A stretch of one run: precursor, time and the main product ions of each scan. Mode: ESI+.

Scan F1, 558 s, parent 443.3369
over 25%: m/z 399.2340 / 440.5150 / 443.3360
up to 25%: m/z 87.0443 / 100.9902 / 129.0515 / 168.0664 / 265.1609 / 288.8193 / 325.9895 / 380.9831 / 381.4388 / 423.3607 / 425.1760 / 425.3098 / 441.1573 / 441.2174 / 441.3474

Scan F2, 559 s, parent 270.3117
over 25%: m/z 123.1185 / 175.1486 / 184.8927 / 197.1514 / 203.0724 / 211.0084 / 213.0995 / 213.1521 / 215.1442 / 233.0170

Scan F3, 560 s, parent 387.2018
over 25%: m/z 385.2889 / 387.1974
up to 25%: m/z 111.0410 / 140.0678 / 205.1891 / 267.0282 / 285.1270 / 299.2676 / 341.1720 / 385.2556 / 385.3343

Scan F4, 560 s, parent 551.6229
over 25%: m/z 95.0832 / 118.0856 / 133.1025 / 161.0806 / 206.1390 / 218.9313 / 221.1338 / 227.1755 / 227.1975 / 249.2616 / 271.1227 / 313.1946 / 315.2996 / 324.3385 / 496.0019 / 536.0135 / 548.6043 / 549.3606

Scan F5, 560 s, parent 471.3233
over 25%: m/z 98.9845 / 103.0441 / 133.0863 / 155.0130 / 162.9485 / 188.9084 / 190.8994 / 203.1752 / 243.0816 / 276.7854 / 280.1960 / 427.2686 / 448.7776 / 466.8547 / 468.3047 / 468.5349 / 469.2053 / 469.3670

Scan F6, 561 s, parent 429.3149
over 25%: m/z 427.3063
up to 25%: m/z 81.0686 / 115.0765 / 123.1134 / 135.0838 / 162.8966 / 165.0624 / 165.0837 / 179.0769 / 189.1210 / 201.1372 / 205.1111 / 260.1190 / 289.2155 / 313.3012 / 383.2256 / 402.0280 / 427.1253

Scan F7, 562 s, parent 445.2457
over 25%: m/z 443.3310 / 445.2437
up to 25%: m/z 101.0972 / 107.9658 / 133.0646 / 177.0913 / 178.0224 / 228.2066 / 294.8987 / 301.1776 / 322.9854 / 325.9893 / 359.0262 / 365.1436 / 399.2405 / 430.0955 / 442.3507 / 443.2947

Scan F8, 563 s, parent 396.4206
over 25%: m/z 396.4223
up to 25%: m/z 98.9851 / 143.0109 / 154.0558 / 155.0681 / 172.1712 / 190.9050 / 200.2028 / 256.2643 / 273.0076 / 284.2963 / 299.1574 / 394.2077

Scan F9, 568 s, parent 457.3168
over 25%: m/z 109.1025 / 153.0535 / 239.1167 / 284.7965 / 288.9862 / 302.3726 / 311.1480 / 313.1974 / 361.2112 / 366.1969 / 411.2346 / 432.2736 / 436.4418 / 438.3515 / 451.8483 / 455.2285 / 455.2632 / 455.3385

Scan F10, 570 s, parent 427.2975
over 25%: m/z 427.3037
up to 25%: m/z 90.9734 / 99.0447 / 167.0795 / 229.1590 / 256.9796 / 258.0913 / 285.2816 / 311.3037 / 314.0541 / 320.3043 / 325.3242 / 425.1848 / 425.2249 / 425.2923 / 425.3309

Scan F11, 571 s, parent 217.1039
over 25%: m/z 217.1053
up to 25%: m/z 118.8729 / 201.1609

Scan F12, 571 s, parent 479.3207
over 25%: m/z 98.9843 / 479.3228
up to 25%: m/z 85.1010 / 124.9378 / 136.9888 / 151.0803 / 151.0949 / 169.0654 / 253.1232 / 267.1693 / 277.1561 / 284.3338 / 311.1115 / 311.1383 / 311.2880 / 326.1302 / 463.2651 / 477.3885

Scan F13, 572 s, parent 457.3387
over 25%: m/z 457.3436
up to 25%: m/z 121.1023 / 135.1165 / 189.0703 / 197.8529 / 209.9109 / 223.1179 / 226.9541 / 242.8435 / 289.1563 / 290.1500 / 311.2269 / 415.0363 / 419.0370 / 427.7981 / 455.1454 / 455.2971 / 455.3390

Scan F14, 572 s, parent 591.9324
over 25%: m/z 137.1103 / 211.1282 / 226.0773 / 252.2768 / 283.2729 / 310.3144 / 311.3151 / 327.3436 / 367.2644 / 541.3915 / 588.4173 / 588.8886 / 589.3872 / 589.4153 / 589.5488 / 589.7101 / 590.3771 / 590.4236

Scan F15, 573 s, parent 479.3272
over 25%: m/z 98.9844 / 479.3239
up to 25%: m/z 124.9374 / 239.1503 / 268.1736 / 268.9967 / 271.1556 / 274.0963 / 288.2741 / 301.2130 / 312.3315 / 326.2159 / 349.0436 / 349.2554 / 402.3320 / 435.3494 / 436.3586 / 477.4356

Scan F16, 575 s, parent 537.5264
over 25%: m/z 282.2809 / 299.3042
up to 25%: m/z 101.0720 / 133.0933 / 145.0876 / 198.9105 / 206.8883 / 281.3024 / 283.2892 / 284.2888 / 308.0775 / 358.1957 / 371.1105 / 442.7285 / 479.3337 / 520.5010 / 534.8456 / 535.3348

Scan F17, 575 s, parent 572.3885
over 25%: m/z 572.3937
up to 25%: m/z 120.0435 / 140.0714 / 146.0869 / 160.0695 / 169.9168 / 199.1785 / 211.1350 / 227.1985 / 229.1448 / 535.5248 / 552.4940 / 552.5405 / 569.3071 / 569.4116 / 570.4099 / 570.4574 / 570.5383

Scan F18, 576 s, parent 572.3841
over 25%: m/z 227.1981 / 510.4886 / 552.5400 / 570.5480 / 572.3924
up to 25%: m/z 190.9093 / 209.1154 / 232.1347 / 342.2976 / 511.4849 / 553.4180 / 553.5374 / 553.5946 / 554.4890 / 569.3270 / 569.3802 / 569.4787 / 570.3945

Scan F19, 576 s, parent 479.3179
over 25%: m/z 98.9839 / 255.2254 / 435.3684 / 436.3505
up to 25%: m/z 87.0445 / 116.9980 / 140.0690 / 148.9406 / 151.0049 / 190.9008 / 223.1265 / 227.2003 / 252.2005 / 268.1708 / 312.1308 / 317.0928 / 343.6746 / 462.4755

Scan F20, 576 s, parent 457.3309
over 25%: m/z 89.0532 / 98.9852 / 179.1789 / 188.0431 / 280.0879 / 290.1613 / 353.2453 / 354.2615 / 411.2738 / 416.8061 / 455.2753 / 455.3341 / 455.3817
up to 25%: m/z 429.0636 / 437.4070

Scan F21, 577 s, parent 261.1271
over 25%: m/z 261.1304
up to 25%: m/z 98.0358 / 231.0276 / 235.0893 / 258.9311 / 259.1153

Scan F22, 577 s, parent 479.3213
over 25%: m/z 98.9839 / 435.3610 / 479.3266
up to 25%: m/z 116.9867 / 124.9362 / 125.0961 / 213.0994 / 245.1093 / 267.1404 / 267.1696 / 311.1300 / 315.0858 / 395.4802 / 399.2913 / 406.1425 / 476.2923 / 476.3434 / 477.5144

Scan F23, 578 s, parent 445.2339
over 25%: m/z 443.2981 / 443.3331
up to 25%: m/z 85.1035 / 123.0654 / 123.1143 / 145.0667 / 191.8953 / 202.0900 / 220.0522 / 227.0282 / 227.0566 / 273.1511 / 312.2893 / 387.1841 / 399.2163 / 400.2360 / 402.0092 / 443.0685

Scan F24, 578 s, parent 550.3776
over 25%: m/z 81.0672 / 89.0586 / 157.1243 / 283.2930 / 298.3453 / 385.2031 / 463.3852 / 479.3111 / 485.3582 / 547.3102 / 547.3845 / 548.3596 / 550.3793
up to 25%: m/z 237.1396 / 250.2443 / 351.1718 / 478.4941 / 547.4762

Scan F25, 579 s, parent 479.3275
over 25%: m/z 98.9855 / 479.3260
up to 25%: m/z 100.9744 / 124.9373 / 140.1479 / 159.1284 / 267.1686 / 268.1762 / 283.2731 / 293.2098 / 318.1656 / 435.3553 / 436.3807 / 476.3270 / 476.4263 / 476.9634 / 477.2806 / 477.4602

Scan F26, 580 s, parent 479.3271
over 25%: m/z 98.9840 / 479.3250
up to 25%: m/z 90.9818 / 112.0366 / 115.0767 / 124.9356 / 142.9433 / 159.1153 / 177.1098 / 237.0977 / 242.2862 / 267.1754 / 283.1855 / 384.9299 / 409.1912 / 435.3639 / 476.2826 / 477.1901

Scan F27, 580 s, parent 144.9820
over 25%: m/z 121.9645
up to 25%: m/z 131.9621

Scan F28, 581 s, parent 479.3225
over 25%: m/z 98.9853 / 479.3220
up to 25%: m/z 80.9738 / 85.1037 / 89.0588 / 113.0610 / 117.0025 / 124.9409 / 267.1724 / 282.2835 / 311.1133 / 311.1407 / 409.2278 / 435.3599 / 437.3716 / 445.4461 / 454.9943 / 477.3163

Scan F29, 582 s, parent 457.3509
over 25%: m/z 457.3458
up to 25%: m/z 115.0758 / 120.0553 / 184.9522 / 239.1103 / 290.8225 / 296.3340 / 354.2377 / 393.1980 / 409.3728 / 410.4385 / 410.7824 / 411.2629 / 419.0068 / 441.3072 / 455.3456 / 455.7180

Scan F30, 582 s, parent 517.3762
over 25%: m/z 515.3079 / 515.3649 / 517.3720
up to 25%: m/z 137.0576 / 184.0771 / 190.8977 / 213.0525 / 237.0592 / 326.0320 / 376.0652 / 400.2402 / 450.9786 / 469.3068 / 479.3311 / 487.3511 / 513.3564 / 515.2025 / 515.2405

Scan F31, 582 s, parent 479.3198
over 25%: m/z 98.9844 / 479.3236
up to 25%: m/z 87.0455 / 89.0504 / 124.9354 / 165.0147 / 185.0594 / 185.0788 / 210.1516 / 267.1684 / 268.1879 / 310.1406 / 310.1874 / 311.1383 / 435.3056 / 435.3625 / 444.1221 / 477.2699

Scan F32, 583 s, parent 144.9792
over 25%: m/z 121.9660 / 144.9817
up to 25%: m/z 123.9662 / 131.9638

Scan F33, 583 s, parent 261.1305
over 25%: m/z 261.1302
up to 25%: m/z 80.0900 / 234.0809

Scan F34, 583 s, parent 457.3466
over 25%: m/z 457.3412
up to 25%: m/z 80.9454 / 114.8682 / 241.1551 / 259.0543 / 285.1184 / 357.2056 / 370.2201 / 386.9736 / 388.3556 / 413.2487 / 455.1996 / 455.2305 / 455.3284 / 455.6985

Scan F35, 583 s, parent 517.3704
over 25%: m/z 515.3101 / 515.3561 / 517.3739
up to 25%: m/z 107.0465 / 176.9650 / 187.0816 / 190.9038 / 239.2370 / 288.8307 / 290.8261 / 297.2800 / 298.3461 / 328.9463 / 367.2305 / 469.3145 / 471.3192 / 479.3268 / 514.7996

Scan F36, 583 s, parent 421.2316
over 25%: m/z 421.2361
up to 25%: m/z 82.9436 / 98.9846 / 99.1147 / 146.9820 / 195.1193 / 198.0249 / 207.9179 / 223.1170 / 226.9518 / 227.2091 / 239.1092 / 321.1333 / 322.1490 / 377.3280 / 405.3292 / 419.2151 / 419.2723

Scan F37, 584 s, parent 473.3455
over 25%: m/z 98.9827 / 471.3274 / 473.3435
up to 25%: m/z 75.0338 / 116.9945 / 138.0938 / 217.1900 / 247.0730 / 267.1766 / 285.8317 / 315.1737 / 324.1807 / 329.2358 / 413.0180 / 429.2508 / 429.3321 / 433.0004 / 435.3687

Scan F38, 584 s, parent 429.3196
over 25%: m/z 427.3017 / 429.3157
up to 25%: m/z 135.0801 / 139.1533 / 149.1218 / 207.1228 / 323.9223 / 367.1152 / 371.1679 / 386.9992 / 408.3825 / 411.2927 / 427.2427

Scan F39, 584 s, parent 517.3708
over 25%: m/z 515.3582 / 517.3640
up to 25%: m/z 99.0800 / 109.1054 / 155.1077 / 171.1420 / 175.1290 / 190.8987 / 203.1815 / 208.9097 / 264.2707 / 281.1043 / 292.0632 / 309.8403 / 327.9640 / 364.1560 / 457.3415 / 479.3253

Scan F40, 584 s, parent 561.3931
over 25%: m/z 559.3812 / 561.3937
up to 25%: m/z 133.0848 / 137.1346 / 184.0604 / 191.9027 / 255.1975 / 282.2757 / 310.3158 / 380.4240 / 381.2292 / 479.5029 / 515.3048 / 547.5427 / 558.1721 / 558.4114 / 559.5328 / 559.8671

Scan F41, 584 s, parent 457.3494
over 25%: m/z 457.3466
up to 25%: m/z 115.0795 / 153.0125 / 213.1680 / 273.1490 / 294.2155 / 313.1063 / 314.2126 / 331.0752 / 354.2330 / 365.2196 / 367.3689 / 368.3028 / 399.1404 / 402.2937 / 455.3462

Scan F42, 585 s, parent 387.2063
over 25%: m/z 385.2511 / 385.2904 / 387.2024
up to 25%: m/z 80.9468 / 111.0034 / 135.0053 / 151.0378 / 180.9332 / 202.1625 / 220.9355 / 221.1364 / 247.8469 / 322.3099 / 325.3180 / 327.1988 / 341.1910 / 385.1290

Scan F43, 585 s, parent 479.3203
over 25%: m/z 479.3227
up to 25%: m/z 83.0843 / 98.9827 / 115.0756 / 116.9854 / 142.9474 / 145.9662 / 183.1752 / 197.1823 / 264.8485 / 267.1681 / 285.1843 / 294.2680 / 311.1389 / 312.1303 / 435.3594 / 436.3271 / 477.2733

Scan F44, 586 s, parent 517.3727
over 25%: m/z 515.3566 / 517.3710
up to 25%: m/z 180.8743 / 190.0497 / 190.9030 / 219.2088 / 223.1252 / 237.1508 / 264.2712 / 265.2651 / 305.1532 / 305.8345 / 476.4091 / 479.1944 / 479.3163 / 489.1335 / 514.4224 / 515.2170

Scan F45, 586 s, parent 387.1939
over 25%: m/z 341.1914 / 385.2615
up to 25%: m/z 82.9460 / 163.9574 / 205.1921 / 216.9325 / 219.1191 / 230.0700 / 241.1450 / 251.0027 / 283.1464 / 327.1359 / 338.3412 / 371.2375

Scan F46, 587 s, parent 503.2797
over 25%: m/z 501.3747 / 503.2830
up to 25%: m/z 87.0439 / 104.0659 / 107.9657 / 149.1034 / 221.1124 / 241.2051 / 311.3055 / 332.8368 / 359.2060 / 370.3379 / 415.2295 / 425.2914 / 441.2133 / 457.2898 / 496.8320 / 500.3337

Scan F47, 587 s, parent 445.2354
over 25%: m/z 443.3330 / 445.2396
up to 25%: m/z 99.0232 / 113.1319 / 143.0098 / 161.0518 / 185.0940 / 330.2837 / 341.1892 / 359.0360 / 361.0249 / 385.2039 / 399.2375 / 399.7973 / 400.2402 / 442.9318 / 443.1296 / 443.2988

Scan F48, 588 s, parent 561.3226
over 25%: m/z 124.0840 / 559.3877 / 559.5181 / 561.3261
up to 25%: m/z 119.0874 / 171.1422 / 282.3003 / 310.3093 / 311.2968 / 335.1916 / 371.2460 / 418.3446 / 479.3224 / 531.3942 / 551.0189 / 557.9781 / 558.3829 / 559.3311

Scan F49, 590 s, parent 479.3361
over 25%: m/z 98.9845
up to 25%: m/z 81.0675 / 85.1015 / 142.9515 / 158.9660 / 190.9066 / 227.2062 / 268.1636 / 291.9615 / 355.8427 / 357.2169 / 396.9831 / 399.2949 / 421.9246 / 423.0045 / 435.3673 / 436.3689 / 477.3044

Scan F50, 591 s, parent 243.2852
over 25%: m/z 85.1038 / 243.2884
up to 25%: m/z 87.0972 / 99.1165 / 113.1352 / 138.1363 / 142.1568

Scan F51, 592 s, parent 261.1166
over 25%: m/z 104.0253 / 230.8876

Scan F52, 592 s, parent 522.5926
over 25%: m/z 522.5957
up to 25%: m/z 190.8996 / 247.1311 / 264.2720 / 295.0606 / 337.2523 / 340.3477 / 371.9157 / 389.1976 / 462.2947 / 463.4065 / 471.1703 / 479.3289 / 480.3409 / 506.5324 / 519.3549 / 519.8288 / 520.4890

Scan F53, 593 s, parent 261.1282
over 25%: m/z 261.1313
up to 25%: m/z 116.9739 / 165.1064 / 198.7730 / 199.0424 / 199.0689 / 202.8972 / 234.9657 / 244.1647 / 251.9055 / 256.8871

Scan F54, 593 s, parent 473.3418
over 25%: m/z 471.3282 / 473.3402
up to 25%: m/z 80.9472 / 98.9855 / 116.9921 / 177.1069 / 184.8897 / 206.8945 / 213.1091 / 234.8977 / 267.1762 / 304.9937 / 327.1504 / 409.1745 / 419.1777 / 435.3655 / 457.2653 / 470.5371

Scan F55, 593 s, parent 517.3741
over 25%: m/z 515.3546 / 517.3768
up to 25%: m/z 124.9351 / 189.0380 / 201.0216 / 246.8913 / 260.2068 / 264.2686 / 278.3140 / 338.9408 / 349.1843 / 438.1045 / 473.2718 / 479.3181 / 480.3292 / 483.0979 / 514.2841 / 515.4026

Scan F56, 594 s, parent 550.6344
over 25%: m/z 550.6269
up to 25%: m/z 89.0642 / 227.2123 / 287.1020 / 287.1846 / 290.9247 / 298.3466 / 311.1294 / 359.0280 / 410.9927 / 479.3256 / 480.2574 / 534.5203 / 547.3293 / 547.4059 / 548.3531 / 548.3898 / 548.6199

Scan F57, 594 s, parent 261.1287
over 25%: m/z 261.1321
up to 25%: m/z 90.9767 / 210.8779 / 218.0821

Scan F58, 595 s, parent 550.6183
over 25%: m/z 216.9306 / 282.2797 / 298.3459 / 479.3192 / 547.3112 / 547.3856 / 548.4000
up to 25%: m/z 80.9509 / 109.0314 / 138.0772 / 221.1468 / 253.0743 / 268.9926 / 333.1874 / 354.2570 / 480.3229 / 481.2595 / 526.0378

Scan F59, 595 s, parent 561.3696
over 25%: m/z 559.3802
up to 25%: m/z 122.1018 / 124.0891 / 129.0583 / 134.9676 / 205.1949 / 264.2685 / 271.2485 / 282.2777 / 310.3094 / 311.3033 / 334.9719 / 411.2728 / 515.3246 / 519.2656 / 545.3801 / 546.4866 / 559.5250

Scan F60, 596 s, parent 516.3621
over 25%: m/z 516.3634
up to 25%: m/z 80.0510 / 87.0554 / 163.0350 / 198.8857 / 247.8587 / 268.8022 / 317.1533 / 328.1985 / 343.1806 / 345.0036 / 349.0726 / 477.4330 / 513.2563 / 513.3277 / 513.8750 / 514.1106 / 514.4089

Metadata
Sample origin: Homo sapiens
Mass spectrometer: maXis
Study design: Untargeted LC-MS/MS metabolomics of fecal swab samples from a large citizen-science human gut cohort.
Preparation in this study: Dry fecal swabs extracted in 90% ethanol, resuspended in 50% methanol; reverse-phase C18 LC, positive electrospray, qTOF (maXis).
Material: feces
Extract: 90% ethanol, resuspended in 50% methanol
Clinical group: unhealthy (not otherwise specified)
Dataset: AmericanGut3K dataset
Repository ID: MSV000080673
